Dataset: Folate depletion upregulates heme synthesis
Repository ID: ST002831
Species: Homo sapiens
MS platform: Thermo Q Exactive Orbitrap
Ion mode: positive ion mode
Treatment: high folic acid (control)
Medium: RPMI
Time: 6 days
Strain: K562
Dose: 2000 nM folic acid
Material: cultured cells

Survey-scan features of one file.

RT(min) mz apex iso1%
12.12 258.110 4.6e6 8
12.22 215.016 2.7e6 6
12.26 483.992 6.2e6 9
12.55 189.160 2.0e6 9
12.77 116.071 2.6e6 6
12.81 133.097 2.3e6 5
12.92 523.999 3.8e6 12
13.39 137.071 8.5e7 8
13.54 344.059 1.1e7 12
13.54 322.077 1.1e7 12
13.54 360.033 1.7e6 11
13.86 246.181 5.3e6 11
13.94 130.087 8.1e6 6
13.97 147.113 1.3e7 7
14.45 118.086 2.7e6 -
14.59 175.119 2.1e8 7
14.59 185.127 3.5e6 -
14.59 176.117 3.1e6 -
14.59 349.231 2.4e6 13
14.59 158.093 2.2e6 8
14.63 118.086 2.6e6 -
14.88 118.086 2.6e6 -
15.54 118.087 2.3e6 -
15.72 118.087 2.3e6 -
16.05 118.087 2.5e6 -
18.05 158.166 4.4e6 -
18.92 128.958 2.0e6 -
18.96 446.847 2.7e7 6
18.96 435.855 2.7e6 -
18.96 128.948 1.9e6 -
18.96 393.864 1.8e6 -
18.99 128.954 3.0e8 1
18.99 234.918 9.7e7 2
18.99 274.910 8.5e7 2
18.99 340.882 5.3e7 4
18.99 380.875 3.4e7 3
18.99 168.946 2.7e7 2
18.99 486.839 1.4e7 5
18.99 552.812 1.4e7 6
18.99 424.865 9.5e6 -
18.99 402.883 8.0e6 5
18.99 318.900 7.5e6 4
18.99 508.847 6.1e6 6
18.99 658.775 6.0e6 8
18.99 530.830 5.8e6 6
18.99 592.803 5.7e6 6
18.99 636.793 4.8e6 7
18.99 614.811 4.5e6 7
18.99 570.847 3.5e6 7
18.99 698.793 3.2e6 8
18.99 486.865 3.1e6 9
18.99 654.830 3.0e6 7
18.99 676.811 2.9e6 11
18.99 720.775 2.7e6 12
18.99 464.883 2.4e6 -
18.99 764.739 2.3e6 -
18.99 541.820 1.9e6 -
18.99 804.760 1.9e6 -
18.99 519.840 1.9e6 -
18.99 698.766 1.8e6 -
19.03 208.939 5.2e6 -
19.03 592.829 4.2e6 10
19.03 296.918 3.6e6 -
19.03 314.903 3.4e6 -
19.03 252.928 3.0e6 -
19.03 128.959 2.4e6 -
19.03 358.893 2.0e6 -
19.03 782.776 1.8e6 -
19.10 128.949 1.8e6 -
19.50 144.928 7.3e6 1
19.61 94.930 7.5e6 -
19.64 160.902 1.4e7 1
19.68 298.814 2.7e6 2
19.72 176.876 3.7e7 1
19.72 94.930 9.0e6 -
19.72 314.788 3.5e6 3
19.72 232.842 2.1e6 -
